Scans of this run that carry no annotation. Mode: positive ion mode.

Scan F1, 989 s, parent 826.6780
Big peaks [over 30%]	758.446, 685.799, 790.781, 783.542, 741.236, 486.050
Mid-size peaks [5 to 30%]	424.308, 598.455, 435.455, 570.455, 537.455

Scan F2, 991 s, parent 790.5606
Big peaks [over 30%]	506.342, 605.472, 747.494, 441.317
Mid-size peaks [5 to 30%]	508.358, 443.451, 184.086, 645.342, 534.460
Small peaks [up to 5%]	450.497, 415.220, 463.314, 478.141, 284.316, 325.318, 484.136

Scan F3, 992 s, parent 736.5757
Big peaks [over 30%]	183.974, 184.962
Mid-size peaks [5 to 30%]	186.047
Small peaks [up to 5%]	718.220, 255.197

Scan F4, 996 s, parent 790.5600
Big peaks [over 30%]	506.262, 441.208
Mid-size peaks [5 to 30%]	747.658, 508.355, 605.537, 443.100, 463.334, 731.469, 524.176, 484.381, 311.321
Small peaks [up to 5%]	403.317, 534.401, 362.230

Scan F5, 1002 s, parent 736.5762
Big peaks [over 30%]	183.961, 185.044
Mid-size peaks [5 to 30%]	186.091

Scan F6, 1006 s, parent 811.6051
Big peaks [over 30%]	184.002
Mid-size peaks [5 to 30%]	630.499, 648.475, 184.997, 631.528, 649.765
Small peaks [up to 5%]	629.560, 753.512, 264.301

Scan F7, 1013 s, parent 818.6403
Big peaks [over 30%]	772.541, 478.431
Mid-size peaks [5 to 30%]	562.219, 775.658, 371.410, 550.366
Small peaks [up to 5%]	551.628, 713.453, 534.406, 759.141, 771.866, 707.133, 663.511, 465.509, 675.861

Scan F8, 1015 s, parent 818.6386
Big peaks [over 30%]	772.510, 478.390, 562.373
Mid-size peaks [5 to 30%]	371.308, 759.340, 775.438, 398.281, 758.539
Small peaks [up to 5%]	676.586, 469.674, 521.585, 612.961, 427.310, 550.407

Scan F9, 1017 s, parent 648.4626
Big peaks [over 30%]	441.201, 591.317
Mid-size peaks [5 to 30%]	442.202, 385.192, 592.360, 347.092, 329.168, 291.046, 535.265, 629.584
Small peaks [up to 5%]	386.161, 348.208, 235.079, 479.221, 630.513, 423.244, 189.114

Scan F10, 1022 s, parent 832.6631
Big peaks [over 30%]	832.652
Mid-size peaks [5 to 30%]	773.406, 652.563, 670.606
Small peaks [up to 5%]	814.663, 671.689, 649.526, 653.750, 772.890, 815.767, 772.318, 478.447, 576.467, 203.141, 774.474

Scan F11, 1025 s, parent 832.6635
Big peaks [over 30%]	773.376, 670.654, 652.632
Mid-size peaks [5 to 30%]	814.786, 671.694, 649.614, 653.658, 772.533, 478.339, 815.758, 745.558
Small peaks [up to 5%]	576.352, 774.642, 203.087

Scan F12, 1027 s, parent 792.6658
Big peaks [over 30%]	264.228, 612.475
Mid-size peaks [5 to 30%]	630.467, 614.676
Small peaks [up to 5%]	600.625, 366.423

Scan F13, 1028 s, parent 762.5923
Big peaks [over 30%]	183.972
Mid-size peaks [5 to 30%]	184.990, 186.013

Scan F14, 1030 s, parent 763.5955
Big peaks [over 30%]	183.957, 184.979, 186.013
Small peaks [up to 5%]	187.105, 619.537

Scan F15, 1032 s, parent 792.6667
Big peaks [over 30%]	264.190, 612.516
Mid-size peaks [5 to 30%]	630.614, 614.671
Small peaks [up to 5%]	611.993, 600.469, 408.480, 282.274

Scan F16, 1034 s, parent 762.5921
Big peaks [over 30%]	183.980
Mid-size peaks [5 to 30%]	184.963, 185.975

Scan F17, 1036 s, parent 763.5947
Big peaks [over 30%]	183.973, 185.095, 186.006
Small peaks [up to 5%]	619.570, 187.048

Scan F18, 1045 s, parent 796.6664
Big peaks [over 30%]	616.476, 634.612
Mid-size peaks [5 to 30%]	618.879
Small peaks [up to 5%]	604.475, 710.444, 618.353, 370.454

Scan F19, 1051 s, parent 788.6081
Big peaks [over 30%]	183.927
Mid-size peaks [5 to 30%]	185.035, 186.128, 730.453, 644.483, 603.449
Small peaks [up to 5%]	534.323, 770.561, 643.548, 508.375, 524.136

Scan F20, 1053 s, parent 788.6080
Big peaks [over 30%]	183.973
Mid-size peaks [5 to 30%]	185.063, 644.478, 730.169, 283.297, 186.011, 534.395
Small peaks [up to 5%]	603.529, 459.402, 370.321, 392.439

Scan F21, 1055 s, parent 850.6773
Big peaks [over 30%]	782.421
Mid-size peaks [5 to 30%]	484.394, 688.559, 670.644, 566.246, 512.348
Small peaks [up to 5%]	790.532, 832.633, 689.637, 763.369, 792.295, 485.309

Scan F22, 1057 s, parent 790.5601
Big peaks [over 30%]	605.531, 283.303
Mid-size peaks [5 to 30%]	645.479, 646.683, 526.202, 441.174, 510.353, 747.589, 184.080, 649.145, 732.691, 464.090, 729.588, 486.420, 284.323, 463.400, 310.219, 485.410, 533.411
Small peaks [up to 5%]	327.182, 503.273, 722.000

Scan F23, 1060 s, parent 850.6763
Big peaks [over 30%]	782.410, 850.665
Mid-size peaks [5 to 30%]	484.415, 688.643, 566.293, 670.621, 832.484
Small peaks [up to 5%]	283.326, 790.645, 832.998, 763.567, 689.724

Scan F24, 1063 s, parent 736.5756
Big peaks [over 30%]	183.981
Mid-size peaks [5 to 30%]	184.954, 186.117

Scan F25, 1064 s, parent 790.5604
Big peaks [over 30%]	605.507, 510.438
Mid-size peaks [5 to 30%]	646.595, 645.554, 772.612, 283.345, 184.139, 509.247, 185.085, 485.403, 311.290, 722.682, 773.277, 747.187, 486.144, 284.352, 534.508, 351.045, 327.135
Small peaks [up to 5%]	744.779, 649.777, 225.091

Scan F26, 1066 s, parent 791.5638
Big peaks [over 30%]	606.494, 647.560, 605.653
Mid-size peaks [5 to 30%]	464.562, 773.553, 535.538, 635.495, 745.506, 487.405, 769.958, 722.408, 733.685, 534.636, 624.273, 283.273, 774.273, 463.545, 744.727, 507.273, 566.636

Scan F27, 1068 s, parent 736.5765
Big peaks [over 30%]	183.949
Mid-size peaks [5 to 30%]	185.040, 186.122

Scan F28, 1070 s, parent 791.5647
Big peaks [over 30%]	606.622, 511.700, 487.376
Mid-size peaks [5 to 30%]	748.684, 647.494, 486.359, 646.546, 506.584, 510.404, 723.223, 756.545
Small peaks [up to 5%]	507.364, 462.091, 371.000, 489.545, 739.545, 710.727

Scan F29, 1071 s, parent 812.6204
Big peaks [over 30%]	631.527, 183.965, 632.636, 649.490
Mid-size peaks [5 to 30%]	650.562, 630.530, 633.676, 207.908, 725.496, 605.625, 648.376, 627.563, 714.412, 619.446, 264.305, 311.319, 794.350
Small peaks [up to 5%]	793.799, 319.362, 543.773

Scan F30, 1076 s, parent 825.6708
Big peaks [over 30%]	757.517
Mid-size peaks [5 to 30%]	264.312, 779.687, 475.228, 597.629, 764.597, 782.956
Small peaks [up to 5%]	519.229, 701.416, 526.273, 684.636, 767.818

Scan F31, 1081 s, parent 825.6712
Big peaks [over 30%]	757.503
Mid-size peaks [5 to 30%]	645.662, 684.576, 543.409, 789.766
Small peaks [up to 5%]	663.322, 574.588, 613.679

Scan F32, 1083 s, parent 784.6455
Big peaks [over 30%]	439.316, 725.354, 463.401, 767.493, 623.439
Mid-size peaks [5 to 30%]	511.247, 724.540, 311.314, 283.180, 269.168, 293.288, 487.457, 601.518, 313.356, 749.798, 201.235, 485.469, 287.190, 465.461, 390.363, 766.092
Small peaks [up to 5%]	549.563

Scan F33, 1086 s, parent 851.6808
Big peaks [over 30%]	783.496, 484.284, 689.606, 688.589
Mid-size peaks [5 to 30%]	485.353, 670.625, 671.677, 833.540, 832.723, 566.374, 512.399, 283.349, 486.145, 567.150
Small peaks [up to 5%]	513.617, 764.586

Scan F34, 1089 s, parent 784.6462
Big peaks [over 30%]	439.325, 463.294, 725.429, 767.504, 623.429
Mid-size peaks [5 to 30%]	311.180, 511.462, 293.238, 269.178, 390.413, 724.250, 601.552, 487.395, 287.311
Small peaks [up to 5%]	283.234, 201.089, 749.733, 211.239, 418.494, 549.471

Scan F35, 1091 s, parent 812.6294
Big peaks [over 30%]	631.519, 184.017, 632.613, 649.541, 725.444
Mid-size peaks [5 to 30%]	650.534, 264.251, 630.625, 208.009, 714.607, 648.843, 633.602, 605.469, 794.595, 265.228, 619.602, 627.441, 651.742, 753.488, 467.455, 384.443, 793.685

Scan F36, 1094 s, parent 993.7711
Big peaks [over 30%]	674.390, 976.586
Mid-size peaks [5 to 30%]	648.423, 390.368, 364.280, 267.266
Small peaks [up to 5%]	285.246, 311.151, 925.466, 958.816, 293.307, 269.124

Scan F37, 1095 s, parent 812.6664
Big peaks [over 30%]	183.968, 631.485, 632.516, 208.049, 649.536, 650.597, 725.520
Mid-size peaks [5 to 30%]	714.539, 605.560, 264.306, 627.443, 794.751, 767.758, 465.402, 466.394, 630.446, 648.530, 794.225, 619.485
Small peaks [up to 5%]	633.732, 541.273, 766.229

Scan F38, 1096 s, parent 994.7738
Big peaks [over 30%]	675.389, 674.445, 977.585, 649.569
Mid-size peaks [5 to 30%]	648.450, 390.350, 364.294, 391.202, 365.322, 267.293, 926.534, 293.219
Small peaks [up to 5%]	269.124, 959.866, 976.442, 268.248, 311.271, 285.323, 284.131, 283.355, 362.146

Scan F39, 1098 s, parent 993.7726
Big peaks [over 30%]	674.458, 648.408, 976.546
Mid-size peaks [5 to 30%]	390.285, 364.288, 267.239, 293.293
Small peaks [up to 5%]	676.416, 311.258, 673.448, 958.737, 285.236, 977.141

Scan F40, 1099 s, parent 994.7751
Big peaks [over 30%]	675.452, 674.491, 977.733
Mid-size peaks [5 to 30%]	649.416, 390.363, 648.434, 267.173, 364.318, 976.792, 391.340, 926.394, 365.315
Small peaks [up to 5%]	268.242, 311.276, 293.239, 677.463, 948.603, 283.178, 420.392, 317.207, 867.402

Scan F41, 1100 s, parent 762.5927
Big peaks [over 30%]	183.967
Mid-size peaks [5 to 30%]	184.982, 186.068, 745.589
Small peaks [up to 5%]	283.272, 601.500, 311.329, 577.547

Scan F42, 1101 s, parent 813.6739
Big peaks [over 30%]	184.116, 207.905, 606.452
Mid-size peaks [5 to 30%]	795.548, 715.577, 633.426, 628.565, 361.256, 632.738, 725.537, 650.919, 726.503, 185.180, 621.503, 467.405, 533.781, 647.225
Small peaks [up to 5%]	649.671, 463.135, 485.182, 427.455, 713.091

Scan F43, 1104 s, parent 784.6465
Big peaks [over 30%]	183.985
Mid-size peaks [5 to 30%]	440.419, 769.504, 439.333, 441.344, 464.436, 625.421, 465.507, 624.422
Small peaks [up to 5%]	768.449, 512.305, 463.391, 312.223, 311.216, 293.279, 741.448

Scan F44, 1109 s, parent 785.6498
Big peaks [over 30%]	440.334, 439.293, 768.592, 624.441
Mid-size peaks [5 to 30%]	512.406, 311.110, 312.237, 464.430, 463.236, 293.304, 294.170, 511.439, 623.554, 726.263
Small peaks [up to 5%]	750.624, 269.272, 314.339, 390.279, 284.214, 767.707, 287.336, 183.950

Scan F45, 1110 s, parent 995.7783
Big peaks [over 30%]	676.454, 675.499, 978.598, 649.387
Mid-size peaks [5 to 30%]	650.514, 674.419, 391.256, 364.203, 365.387, 390.314, 648.448, 392.303, 267.318, 366.268, 285.169, 927.423, 960.763, 311.286
Small peaks [up to 5%]	294.241, 268.207, 977.451, 979.107

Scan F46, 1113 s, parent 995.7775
Big peaks [over 30%]	675.485, 676.434, 978.724
Mid-size peaks [5 to 30%]	674.449, 649.462, 391.198, 650.480, 390.343, 365.313, 977.668, 364.306, 648.471, 267.165, 268.254, 294.274
Small peaks [up to 5%]	241.040, 312.167, 293.077, 366.444, 285.153, 265.143, 262.234

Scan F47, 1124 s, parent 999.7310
Big peaks [over 30%]	696.453, 697.459, 670.436
Mid-size peaks [5 to 30%]	671.444
Small peaks [up to 5%]	674.528

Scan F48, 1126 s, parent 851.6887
Big peaks [over 30%]	367.224, 783.358, 833.692
Mid-size peaks [5 to 30%]	597.913, 566.088, 749.591, 792.777, 481.677, 745.492, 486.492, 473.776, 267.273, 623.455, 567.364
Small peaks [up to 5%]	791.455

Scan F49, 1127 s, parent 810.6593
Big peaks [over 30%]	751.517, 465.342
Mid-size peaks [5 to 30%]	793.613, 627.610, 311.250, 649.619, 184.028, 293.119, 750.849, 769.366, 213.180
Small peaks [up to 5%]	511.257, 265.317, 223.139, 788.233, 630.584, 522.780, 489.398, 339.312, 707.049

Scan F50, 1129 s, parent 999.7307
Big peaks [over 30%]	696.458, 697.434, 670.438
Mid-size peaks [5 to 30%]	671.470
Small peaks [up to 5%]	674.506

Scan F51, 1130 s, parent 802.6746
Big peaks [over 30%]	759.651
Mid-size peaks [5 to 30%]	427.282, 756.634, 743.002, 476.582, 425.233, 784.765, 760.584, 546.505
Small peaks [up to 5%]	733.909, 283.273, 534.455

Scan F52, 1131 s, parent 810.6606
Big peaks [over 30%]	751.361, 465.444
Mid-size peaks [5 to 30%]	793.488, 750.745, 311.170, 511.303, 627.565, 293.302, 649.149
Small peaks [up to 5%]	183.967, 559.323, 339.232

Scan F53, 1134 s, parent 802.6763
Big peaks [over 30%]	759.605
Mid-size peaks [5 to 30%]	534.367, 734.454, 687.586, 498.221
Small peaks [up to 5%]	595.273, 440.273

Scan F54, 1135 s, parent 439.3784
Big peaks [over 30%]	126.912, 238.993, 108.945, 122.977
Mid-size peaks [5 to 30%]	136.992, 221.192, 125.080, 151.102, 110.968, 295.316, 383.290, 392.948, 371.090, 165.154, 139.077
Small peaks [up to 5%]	420.973, 303.005, 179.155

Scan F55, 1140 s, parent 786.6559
Big peaks [over 30%]	184.061, 465.370, 769.505, 625.539, 439.341
Mid-size peaks [5 to 30%]	440.428, 269.250, 287.304, 313.166, 441.385, 487.388, 513.482
Small peaks [up to 5%]	295.279, 312.287, 499.349, 751.555, 699.415, 271.136, 239.136, 754.411, 251.315, 228.148

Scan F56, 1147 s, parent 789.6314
Big peaks [over 30%]	183.986, 645.423, 533.281
Mid-size peaks [5 to 30%]	351.190, 461.290, 184.984, 439.426, 623.495
Small peaks [up to 5%]	772.779

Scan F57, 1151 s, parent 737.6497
Big peaks [over 30%]	576.611, 439.353, 464.435, 463.444, 440.366
Mid-size peaks [5 to 30%]	575.341, 720.141, 184.134
Small peaks [up to 5%]	592.502, 466.323, 297.091

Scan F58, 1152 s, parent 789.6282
Big peaks [over 30%]	183.980
Mid-size peaks [5 to 30%]	533.285, 645.383, 185.079, 461.393, 351.222
Small peaks [up to 5%]	772.612

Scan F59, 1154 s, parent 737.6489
Big peaks [over 30%]	576.484, 464.371, 440.359, 463.389
Mid-size peaks [5 to 30%]	575.461, 439.299, 466.398, 720.610, 184.094
Small peaks [up to 5%]	465.389, 636.184, 719.528, 621.893, 677.044, 245.228, 673.236

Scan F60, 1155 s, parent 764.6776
Big peaks [over 30%]	184.077, 509.327, 283.260
Mid-size peaks [5 to 30%]	747.643, 185.059, 621.469, 717.869, 729.686, 677.598, 285.132
Small peaks [up to 5%]	313.273, 577.182, 201.182, 603.727, 439.182, 709.182

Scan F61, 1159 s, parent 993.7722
Big peaks [over 30%]	674.405, 648.430, 976.599
Mid-size peaks [5 to 30%]	390.261, 364.211, 267.179, 673.459
Small peaks [up to 5%]	293.265, 311.277, 285.232, 676.379, 977.127, 958.782, 650.539

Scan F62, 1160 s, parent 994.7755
Big peaks [over 30%]	675.387, 674.374, 977.609
Mid-size peaks [5 to 30%]	648.433, 649.556, 390.307, 976.606, 364.232, 391.404, 267.223, 311.329, 268.192
Small peaks [up to 5%]	293.219, 959.644, 285.285, 677.644, 365.288, 269.132, 595.448, 948.638, 265.293

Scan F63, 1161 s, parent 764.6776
Big peaks [over 30%]	621.499, 509.408, 184.076, 283.330, 747.528, 186.104
Mid-size peaks [5 to 30%]	603.439, 464.446, 185.174, 467.325, 462.954
Small peaks [up to 5%]	489.091, 191.091, 506.909, 734.727, 243.000

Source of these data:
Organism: Mus musculus
Acquired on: LTQ-FT Thermo Scientific
Method: TG positive mode LC-MS, LTQ ion trap
Material: hepatocyte lipid droplets
Genotype: wild type
Treatment: fed normal chow diet
Project: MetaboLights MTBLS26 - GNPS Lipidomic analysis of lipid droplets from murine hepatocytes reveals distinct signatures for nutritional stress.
